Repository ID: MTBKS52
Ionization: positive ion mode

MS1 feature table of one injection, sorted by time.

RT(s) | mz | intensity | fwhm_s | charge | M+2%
55 | 157.012 | 3.3e1 | 4 | - | -
55 | 106.050 | 2.7e1 | 4 | - | -
56 | 525.149 | 8.7e1 | 3 | - | -
56 | 136.062 | 7.8e1 | 3 | - | -
56 | 514.127 | 7.0e1 | 2 | - | -
56 | 448.171 | 4.6e1 | 3 | - | -
56 | 187.105 | 4.3e1 | 3 | - | -
56 | 204.089 | 3.7e1 | 3 | - | -
56 | 189.040 | 3.0e1 | 4 | - | -
56 | 330.057 | 2.5e1 | 3 | - | -
56 | 134.045 | 8.2e1 | 6 | - | -
56 | 738.148 | 6.6e1 | 3 | - | -
56 | 381.633 | 6.3e1 | 3 | - | -
56 | 631.150 | 5.9e1 | 3 | - | -
56 | 645.162 | 4.7e1 | 3 | - | -
56 | 776.117 | 3.1e1 | 4 | - | -
57 | 613.156 | 8.3e1 | 3 | - | -
57 | 673.173 | 7.9e1 | 3 | - | -
57 | 247.043 | 7.0e1 | 5 | - | -
57 | 799.111 | 6.3e1 | 2 | - | -
57 | 396.038 | 3.0e1 | 6 | - | -
57 | 797.115 | 8.1e1 | 4 | - | -
57 | 861.119 | 5.0e1 | 6 | - | -
57 | 807.180 | 2.6e1 | 2 | - | -
58 | 1443.214 | 2.5e1 | 3 | - | -
58 | 227.016 | 7.8e1 | 2 | - | -
58 | 625.060 | 6.5e1 | 2 | - | -
58 | 607.085 | 4.5e1 | 3 | - | -
58 | 522.927 | 4.1e1 | 2 | - | -
58 | 736.995 | 2.4e1 | 3 | - | -
60 | 519.007 | 4.4e1 | 6 | - | -
60 | 509.028 | 2.6e1 | 8 | - | -
60 | 707.204 | 2.2e1 | 3 | - | -
61 | 174.896 | 4.0e1 | 5 | - | -
61 | 174.892 | 5.5e1 | 5 | - | -
61 | 897.062 | 2.5e1 | 5 | - | -
62 | 463.061 | 4.7e1 | 5 | - | -
62 | 860.119 | 3.7e1 | 5 | - | -
62 | 212.844 | 2.2e1 | 4 | - | -
62 | 667.892 | 2.0e1 | 3 | - | -
62 | 138.056 | 2.7e1 | 5 | - | -
62 | 157.006 | 2.2e1 | 5 | - | -
62 | 935.094 | 1.8e1 | 3 | - | -
62 | 448.162 | 1.7e1 | 2 | - | -
63 | 384.078 | 5.4e1 | 4 | - | -
63 | 279.041 | 4.8e1 | 6 | - | -
63 | 230.990 | 3.1e1 | 7 | - | -
63 | 261.039 | 5.5e1 | 3 | - | -
63 | 396.031 | 4.4e1 | 6 | - | -
63 | 495.015 | 4.3e1 | 4 | - | -
63 | 739.160 | 2.2e1 | 4 | - | -
63 | 598.992 | 1.6e1 | 4 | - | -
64 | 275.995 | 3.9e1 | 3 | - | -
64 | 145.047 | 3.0e1 | 5 | - | -
64 | 738.148 | 2.7e1 | 6 | - | -
64 | 127.040 | 5.3e1 | 5 | - | -
64 | 219.023 | 3.0e1 | 3 | - | -
64 | 397.037 | 2.0e1 | 3 | - | -
65 | 499.117 | 2.5e1 | 4 | - | -
65 | 244.988 | 2.0e1 | 6 | - | -
66 | 174.891 | 2.5e1 | 6 | - | -
66 | 189.039 | 2.1e1 | 6 | - | -
66 | 123.050 | 2.9e1 | 5 | - | -
67 | 463.066 | 2.7e1 | 4 | - | -
67 | 247.044 | 4.0e1 | 4 | - | -
67 | 165.053 | 2.2e1 | 6 | - | -
68 | 115.041 | 1.9e1 | 10 | - | -
69 | 365.109 | 6.6e1 | 3 | - | -
69 | 150.058 | 1.9e1 | 5 | - | -
69 | 139.003 | 2.6e1 | 13 | - | -
69 | 499.122 | 2.3e1 | 5 | - | -
70 | 495.011 | 2.8e1 | 3 | - | -
70 | 335.973 | 2.4e1 | 7 | - | -
71 | 143.030 | 1.8e1 | 9 | - | -
71 | 230.990 | 4.8e1 | 4 | - | -
71 | 129.015 | 4.5e1 | 8 | - | -
72 | 102.055 | 1.9e1 | 11 | - | -
72 | 128.949 | 1.7e1 | 3 | - | -
73 | 123.048 | 3.0e1 | 4 | - | -
73 | 396.031 | 3.7e1 | 3 | - | -
74 | 276.119 | 4.8e1 | 5 | - | -
75 | 147.077 | 4.7e1 | 5 | - | -
76 | 141.959 | 2.6e1 | 5 | - | -
77 | 490.170 | 1.6e1 | 7 | - | -
77 | 397.045 | 1.8e1 | 3 | - | -
78 | 396.029 | 3.2e1 | 4 | - | -
79 | 543.118 | 4.6e1 | 4 | - | -
79 | 365.106 | 4.3e1 | 5 | - | -
79 | 495.010 | 3.0e1 | 5 | - | -
79 | 460.200 | 6.9e1 | 3 | - | -
79 | 127.040 | 4.3e1 | 8 | - | -
79 | 101.025 | 3.1e1 | 3 | - | -
79 | 115.037 | 2.9e1 | 9 | - | -
80 | 382.077 | 6.4e1 | 3 | - | -
80 | 189.036 | 3.7e1 | 5 | - | -
80 | 279.034 | 2.5e1 | 4 | - | -
80 | 136.064 | 2.4e1 | 5 | - | -
80 | 165.056 | 1.8e1 | 2 | - | -
80 | 261.049 | 4.9e1 | 5 | - | -
80 | 337.085 | 1.8e1 | 3 | - | -
81 | 124.039 | 5.3e1 | 3 | - | -
83 | 247.041 | 2.1e1 | 8 | - | -
83 | 102.051 | 2.0e1 | 6 | - | -
84 | 158.962 | 2.3e1 | 10 | - | -
85 | 104.053 | 4.2e1 | 5 | - | -
86 | 115.037 | 1.7e1 | 19 | - | -
87 | 134.043 | 2.9e1 | 17 | - | -
88 | 261.041 | 2.0e1 | 4 | - | -
89 | 443.957 | 2.7e1 | 6 | - | -
89 | 189.038 | 2.1e1 | 11 | - | -
89 | 461.975 | 6.0e1 | 5 | - | -
89 | 157.015 | 4.7e1 | 5 | - | -
89 | 463.981 | 2.9e1 | 4 | - | -
90 | 405.981 | 6.9e1 | 5 | - | -
90 | 228.042 | 3.8e1 | 5 | - | -
90 | 452.983 | 2.7e1 | 7 | - | -
90 | 227.016 | 7.1e1 | 4 | - | -
90 | 123.006 | 3.2e1 | 6 | - | -
91 | 450.983 | 6.0e1 | 4 | - | -
91 | 187.023 | 3.7e1 | 4 | - | -
91 | 147.024 | 3.8e1 | 3 | - | -
92 | 111.006 | 6.3e1 | 6 | - | -
92 | 230.989 | 7.8e1 | 4 | - | -
92 | 157.011 | 6.4e1 | 5 | - | -
92 | 189.120 | 2.6e1 | 4 | - | -
93 | 175.021 | 3.8e1 | 6 | - | -
93 | 588.056 | 2.8e1 | 5 | - | -
93 | 187.106 | 2.4e1 | 8 | - | -
93 | 201.952 | 2.4e1 | 5 | - | -
93 | 409.007 | 2.1e1 | 4 | - | -
93 | 426.014 | 2.1e1 | 5 | - | -
94 | 229.154 | 6.5e1 | 5 | 1 | -
95 | 406.147 | 3.9e1 | 3 | - | -
95 | 134.048 | 1.7e1 | 3 | - | -
95 | 127.038 | 3.2e1 | 16 | - | -
95 | 568.129 | 2.0e1 | 6 | - | -
96 | 175.112 | 1.9e1 | 6 | - | -
97 | 673.174 | 6.6e1 | 5 | - | -
98 | 275.992 | 2.6e1 | 7 | - | -
98 | 166.063 | 2.5e1 | 5 | - | -
99 | 141.958 | 4.9e1 | 6 | - | -
99 | 182.082 | 4.9e1 | 7 | - | -
99 | 104.108 | 3.3e1 | 9 | - | -
99 | 148.061 | 2.6e1 | 7 | - | -
99 | 128.947 | 1.7e1 | 3 | - | -
102 | 256.132 | 3.4e1 | 5 | - | -
103 | 158.962 | 4.9e1 | 16 | - | -
103 | 128.951 | 2.7e1 | 3 | - | -
104 | 141.958 | 4.4e1 | 9 | - | -
105 | 129.021 | 2.4e1 | 5 | - | -
105 | 113.968 | 2.4e1 | 5 | - | -
106 | 121.065 | 1.6e1 | 3 | - | -
107 | 166.058 | 5.8e1 | 3 | - | -
108 | 337.085 | 3.6e1 | 6 | - | -
108 | 696.072 | 7.9e1 | 3 | - | -
109 | 128.952 | 2.5e1 | 4 | - | -
109 | 169.013 | 2.3e1 | 4 | - | -
109 | 332.133 | 7.5e1 | 3 | - | -
109 | 816.278 | 5.1e1 | 3 | - | -
109 | 313.572 | 3.5e1 | 4 | - | -
110 | 343.985 | 2.7e1 | 4 | - | -
110 | 261.076 | 2.2e1 | 4 | - | -
110 | 536.076 | 1.8e1 | 4 | - | -
111 | 416.013 | 6.2e1 | 3 | - | -
111 | 542.055 | 5.7e1 | 4 | - | -
111 | 219.047 | 2.2e1 | 5 | - | -
111 | 137.081 | 1.8e1 | 3 | - | -
111 | 114.040 | 2.2e1 | 4 | - | -
112 | 524.191 | 3.7e1 | 9 | - | -
112 | 205.118 | 2.5e1 | 5 | - | -
112 | 166.058 | 5.3e1 | 4 | - | -
112 | 298.564 | 4.3e1 | 3 | - | -
112 | 104.107 | 1.9e1 | 4 | - | -
113 | 666.069 | 7.8e1 | 3 | - | -
113 | 538.130 | 5.9e1 | 4 | - | -
113 | 275.016 | 3.9e1 | 5 | - | -
113 | 119.049 | 3.4e1 | 4 | - | -
113 | 259.046 | 3.0e1 | 4 | - | -
113 | 152.058 | 6.8e1 | 3 | - | -
113 | 275.562 | 3.4e1 | 4 | - | -
113 | 189.955 | 3.1e1 | 4 | - | -
113 | 361.008 | 2.5e1 | 4 | - | -
114 | 241.155 | 7.1e1 | 6 | - | -
114 | 152.055 | 6.4e1 | 5 | - | -
114 | 219.136 | 5.9e1 | 5 | - | -
114 | 289.969 | 5.0e1 | 6 | - | -
114 | 407.996 | 4.3e1 | 3 | - | -
114 | 328.150 | 2.2e1 | 3 | - | -
114 | 247.128 | 3.8e1 | 7 | - | -
115 | 142.049 | 1.8e1 | 5 | - | -
115 | 430.158 | 6.0e1 | 2 | - | -
115 | 170.042 | 4.1e1 | 4 | - | -
115 | 159.030 | 3.0e1 | 5 | - | -
117 | 133.105 | 5.5e1 | 5 | - | -
118 | 462.249 | 6.4e1 | 5 | - | -
118 | 449.216 | 1.7e1 | 6 | - | -
118 | 260.158 | 5.8e1 | 8 | - | -
119 | 121.064 | 5.4e1 | 5 | - | -
119 | 241.152 | 7.3e1 | 9 | - | -
120 | 916.312 | 5.3e1 | 3 | - | -
120 | 128.949 | 2.5e1 | 8 | - | -
120 | 104.106 | 1.8e1 | 6 | - | -
120 | 128.955 | 2.6e1 | 4 | - | -
120 | 702.120 | 2.4e1 | 5 | - | -
121 | 233.149 | 5.1e1 | 3 | - | -
122 | 116.070 | 5.8e1 | 5 | - | -
123 | 284.101 | 7.9e1 | 3 | - | -
124 | 322.083 | 2.1e1 | 4 | 2 | -
125 | 290.172 | 1.7e1 | 4 | - | -
125 | 239.105 | 3.5e1 | 3 | - | -
125 | 128.952 | 3.1e1 | 5 | - | -
126 | 246.146 | 3.4e1 | 5 | - | -
127 | 719.075 | 3.2e1 | 4 | - | -
127 | 317.174 | 2.2e1 | 3 | - | -
127 | 385.994 | 6.1e1 | 6 | - | -
127 | 718.073 | 3.4e1 | 3 | - | -
127 | 172.037 | 2.3e1 | 6 | - | -
127 | 475.983 | 1.8e1 | 5 | - | -
128 | 428.021 | 4.5e1 | 4 | - | -
129 | 422.114 | 2.3e1 | 3 | - | -
129 | 203.138 | 3.6e1 | 3 | - | -
130 | 128.948 | 4.3e1 | 6 | - | -
131 | 141.958 | 4.3e1 | 28 | - | -
131 | 262.142 | 1.7e1 | 3 | - | -
132 | 568.127 | 2.9e1 | 4 | - | -
133 | 130.969 | 3.6e1 | 6 | - | -
133 | 111.019 | 1.8e1 | 11 | - | -
135 | 128.952 | 4.1e1 | 8 | - | -
135 | 160.076 | 1.7e1 | 3 | - | -
136 | 296.125 | 4.3e1 | 3 | - | -
136 | 345.926 | 2.2e1 | 4 | - | -
137 | 253.115 | 1.8e1 | 4 | - | -
139 | 206.041 | 2.5e1 | 4 | - | -
139 | 189.122 | 6.7e1 | 4 | - | -
140 | 286.139 | 4.2e1 | 4 | - | -
142 | 128.953 | 4.3e1 | 8 | - | -
142 | 314.187 | 2.7e1 | 5 | - | -
143 | 375.217 | 2.5e1 | 2 | - | -
144 | 166.080 | 1.7e1 | 5 | - | -
145 | 305.121 | 7.0e1 | 4 | - | -
145 | 535.118 | 3.5e1 | 5 | - | -
145 | 186.955 | 2.3e1 | 11 | - | -
145 | 321.094 | 5.6e1 | 4 | - | -
145 | 121.085 | 2.6e1 | 4 | - | -
145 | 328.194 | 2.4e1 | 3 | - | -
145 | 300.166 | 2.2e1 | 4 | - | -
146 | 130.966 | 4.4e1 | 20 | - | -
147 | 169.048 | 3.6e1 | 4 | - | -
147 | 281.113 | 3.3e1 | 3 | - | -
147 | 138.054 | 4.5e1 | 4 | - | -
147 | 186.960 | 2.1e1 | 6 | - | -
149 | 286.175 | 4.9e1 | 3 | 1 | -
149 | 288.193 | 2.6e1 | 4 | - | -
150 | 116.072 | 4.5e1 | 4 | - | -
150 | 573.071 | 5.0e1 | 4 | - | -
150 | 116.066 | 2.6e1 | 6 | - | -
150 | 219.969 | 2.6e1 | 3 | - | -
151 | 479.132 | 2.4e1 | 3 | - | -
151 | 297.067 | 2.3e1 | 6 | - | -
151 | 376.173 | 2.2e1 | 3 | - | -
152 | 644.214 | 8.2e1 | 2 | - | -
153 | 131.047 | 7.3e1 | 3 | - | -
153 | 141.956 | 3.2e1 | 5 | - | -
153 | 103.054 | 2.9e1 | 3 | - | -
153 | 107.045 | 2.1e1 | 3 | - | -
154 | 745.364 | 8.1e1 | 7 | - | -
154 | 141.961 | 3.2e1 | 4 | - | -
155 | 137.062 | 3.6e1 | 3 | - | -
155 | 111.020 | 2.1e1 | 6 | - | -
155 | 195.123 | 3.1e1 | 3 | - | -
156 | 746.365 | 2.5e1 | 5 | - | -
156 | 128.950 | 4.3e1 | 13 | - | -
157 | 504.222 | 3.1e1 | 4 | - | -
157 | 359.228 | 2.1e1 | 2 | - | -
158 | 390.188 | 1.9e1 | 4 | - | -
158 | 384.110 | 7.6e1 | 3 | - | -
158 | 155.029 | 4.0e1 | 5 | - | -
159 | 155.034 | 4.4e1 | 3 | - | -
159 | 249.125 | 6.3e1 | 3 | - | -
159 | 382.169 | 4.4e1 | 4 | - | -
159 | 165.053 | 3.5e1 | 3 | - | -
159 | 157.131 | 3.4e1 | 3 | - | -
160 | 227.107 | 3.0e1 | 4 | - | -
160 | 132.099 | 1.8e1 | 2 | - | -
161 | 111.016 | 2.2e1 | 5 | - | -
162 | 186.956 | 2.5e1 | 10 | - | -
162 | 221.123 | 7.8e1 | 3 | - | -
162 | 242.100 | 6.9e1 | 3 | - | -
163 | 111.019 | 1.8e1 | 5 | - | -
164 | 279.133 | 6.8e1 | 4 | - | -
165 | 153.017 | 3.4e1 | 3 | - | -
165 | 269.948 | 2.0e1 | 4 | - | -
165 | 229.116 | 2.9e1 | 2 | - | -
165 | 212.090 | 1.6e1 | 2 | - | -
166 | 516.230 | 4.8e1 | 4 | - | -
166 | 159.029 | 5.2e1 | 3 | - | -
166 | 274.176 | 3.4e1 | 2 | - | -
166 | 158.081 | 2.7e1 | 4 | - | -
168 | 158.963 | 8.1e1 | 7 | - | -
170 | 157.131 | 1.7e1 | 4 | - | -
171 | 234.158 | 2.5e1 | 3 | - | -
171 | 231.970 | 1.6e1 | 5 | - | -
171 | 132.103 | 4.3e1 | 3 | - | -
171 | 220.058 | 2.3e1 | 5 | - | -
172 | 189.123 | 7.7e1 | 4 | - | -
172 | 599.179 | 2.7e1 | 5 | - | -
173 | 113.964 | 5.0e1 | 47 | - | -
174 | 235.141 | 6.1e1 | 4 | - | -
174 | 130.967 | 5.3e1 | 16 | - | -
176 | 335.112 | 7.9e1 | 3 | - | -
176 | 135.102 | 7.3e1 | 3 | - | -
177 | 141.957 | 3.6e1 | 24 | - | -
178 | 359.224 | 4.0e1 | 4 | - | -
178 | 213.163 | 2.0e1 | 4 | - | -
178 | 332.216 | 3.5e1 | 4 | - | -
181 | 128.954 | 4.3e1 | 4 | - | -
181 | 169.047 | 3.2e1 | 3 | - | -
182 | 111.019 | 3.2e1 | 25 | - | -
183 | 130.966 | 6.0e1 | 39 | - | -
184 | 128.952 | 4.6e1 | 33 | - | -
184 | 700.157 | 1.8e1 | 3 | - | -
187 | 186.953 | 2.5e1 | 5 | - | -
188 | 116.070 | 2.2e1 | 7 | - | -
189 | 886.208 | 5.1e1 | 2 | - | -
189 | 701.153 | 4.3e1 | 3 | - | -
191 | 146.060 | 4.8e1 | 3 | - | -
192 | 206.103 | 7.2e1 | 4 | - | -
192 | 192.061 | 2.3e1 | 3 | - | -
194 | 406.139 | 4.9e1 | 4 | - | -
194 | 787.176 | 2.9e1 | 2 | - | -
195 | 237.124 | 7.2e1 | 2 | - | -
195 | 302.127 | 5.5e1 | 5 | - | -
198 | 113.964 | 5.0e1 | 43 | - | -
198 | 277.117 | 7.2e1 | 3 | - | -
198 | 374.229 | 3.9e1 | 3 | - | -
199 | 128.951 | 4.2e1 | 5 | - | -
199 | 171.063 | 3.6e1 | 3 | - | -
199 | 375.216 | 1.7e1 | 4 | - | -
200 | 232.174 | 5.1e1 | 3 | - | -
201 | 261.144 | 3.4e1 | 3 | - | -
201 | 573.240 | 2.6e1 | 3 | - | -
201 | 459.186 | 5.3e1 | 4 | - | -
201 | 186.953 | 2.5e1 | 5 | - | -
202 | 730.155 | 5.0e1 | 3 | 1 | -
202 | 167.103 | 2.3e1 | 4 | - | -
203 | 581.154 | 4.8e1 | 5 | - | -
203 | 526.211 | 2.0e1 | 4 | - | -
204 | 145.086 | 3.0e1 | 5 | - | -
204 | 551.928 | 3.9e1 | 3 | - | -
208 | 186.958 | 3.5e1 | 10 | - | -
210 | 584.175 | 1.9e1 | 2 | - | -
211 | 344.172 | 2.3e1 | 4 | - | -
213 | 457.108 | 8.7e1 | 4 | - | -
213 | 117.089 | 8.2e1 | 3 | - | -
213 | 163.094 | 7.5e1 | 3 | - | -
213 | 363.106 | 6.8e1 | 2 | - | -
213 | 703.201 | 4.6e1 | 3 | - | -
213 | 233.983 | 3.4e1 | 3 | - | -
213 | 403.217 | 2.2e1 | 6 | - | -
216 | 608.095 | 6.8e1 | 4 | 2 | -
216 | 607.598 | 5.4e1 | 3 | - | -
216 | 597.140 | 4.6e1 | 3 | - | -
217 | 597.150 | 3.7e1 | 5 | - | -
217 | 619.096 | 2.5e1 | 3 | - | -
218 | 130.156 | 2.1e1 | 4 | - | -
218 | 436.174 | 5.6e1 | 8 | - | -
219 | 128.951 | 4.7e1 | 17 | - | -
219 | 177.055 | 4.2e1 | 3 | - | -
219 | 113.967 | 4.2e1 | 4 | - | -
219 | 141.957 | 3.6e1 | 20 | - | -
220 | 565.151 | 5.3e1 | 6 | - | -
220 | 449.110 | 3.1e1 | 3 | - | -
220 | 158.003 | 1.8e1 | 12 | - | -
221 | 393.148 | 2.1e1 | 3 | - | -
221 | 111.979 | 1.7e1 | 7 | - | -
222 | 611.150 | 6.2e1 | 3 | - | -
222 | 147.041 | 3.9e1 | 2 | - | -
223 | 401.158 | 7.2e1 | 2 | - | -
224 | 732.863 | 2.8e1 | 4 | 2 | -
224 | 523.099 | 1.6e1 | 4 | - | -
225 | 130.965 | 4.9e1 | 6 | - | -
225 | 128.953 | 4.1e1 | 3 | - | -
225 | 747.820 | 2.1e1 | 2 | - | -
225 | 130.968 | 4.7e1 | 22 | - | -
226 | 245.185 | 7.2e1 | 3 | - | -
226 | 446.263 | 1.7e1 | 4 | - | -
226 | 452.166 | 7.2e1 | 3 | - | -
227 | 607.594 | 6.3e1 | 4 | - | -
227 | 598.150 | 3.7e1 | 4 | - | -
227 | 599.135 | 1.9e1 | 6 | - | -
228 | 1183.254 | 6.1e1 | 6 | - | -
228 | 584.547 | 5.9e1 | 3 | - | -
228 | 680.067 | 5.5e1 | 5 | - | -
228 | 1794.317 | 4.7e1 | 3 | 1 | -
228 | 461.093 | 3.2e1 | 3 | - | -
228 | 1194.281 | 2.3e1 | 3 | - | -
228 | 1797.375 | 1.9e1 | 4 | - | -
228 | 1212.179 | 1.7e1 | 4 | - | -
228 | 1740.413 | 5.2e1 | 2 | - | -
228 | 1184.275 | 5.0e1 | 4 | - | -
